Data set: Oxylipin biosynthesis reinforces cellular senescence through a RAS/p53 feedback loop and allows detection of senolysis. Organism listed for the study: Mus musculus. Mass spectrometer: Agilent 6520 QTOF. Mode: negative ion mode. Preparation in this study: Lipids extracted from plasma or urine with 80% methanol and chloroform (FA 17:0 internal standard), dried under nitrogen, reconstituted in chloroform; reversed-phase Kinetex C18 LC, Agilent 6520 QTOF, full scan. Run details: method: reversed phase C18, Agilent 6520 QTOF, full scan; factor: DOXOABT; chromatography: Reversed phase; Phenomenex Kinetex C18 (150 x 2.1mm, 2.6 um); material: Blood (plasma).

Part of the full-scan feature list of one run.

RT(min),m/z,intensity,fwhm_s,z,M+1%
0.46,233.029,1.3e3,9,-,-
0.87,199.169,1.4e3,14,-,-
0.88,197.963,3.1e3,12,-,-
0.95,102.975,1.7e3,8,-,-
1.00,116.973,1.7e3,5,-,-
1.02,101.002,2.7e3,6,-,-
1.03,170.944,3.2e3,18,-,-
1.03,172.941,1.2e3,18,-,-
1.05,89.025,2.8e3,8,-,-
1.05,146.984,2.2e3,8,-,-
1.05,92.928,1.3e3,9,-,-
1.07,162.838,2.4e3,8,-,-
1.12,160.842,3.0e3,6,-,-
1.12,168.835,2.6e3,10,-,-
1.12,226.978,2.4e3,12,-,-
1.12,174.828,1.6e3,10,-,-
1.51,249.963,1.9e3,36,-,-
1.76,1055.943,1.3e3,36,1,41
1.94,982.014,1.9e3,6,-,-
2.18,768.864,1.3e3,39,-,-
2.21,249.966,1.3e3,13,-,-
2.43,792.856,1.2e3,9,-,-
2.45,102.975,1.7e3,66,-,-
2.72,114.990,1.6e3,14,-,-
2.84,199.169,1.3e3,12,-,-
2.95,173.013,1.2e3,9,-,-
2.99,281.248,1.3e3,78,-,-
3.17,249.964,1.9e3,77,-,-
3.19,656.886,1.8e3,15,-,-
3.27,101.003,1.3e3,24,-,-
3.74,792.859,1.6e3,17,-,-
4.11,281.248,1.3e3,68,-,-
4.15,117.056,2.5e3,29,-,-
4.48,91.019,1.7e3,24,-,-
4.52,256.236,2.9e3,51,-,-
4.55,965.999,1.2e3,30,-,-
4.65,194.988,2.9e3,29,-,-
4.65,137.025,1.4e3,24,-,-
4.74,108.022,1.5e3,20,-,-
4.79,249.964,2.0e3,124,-,-
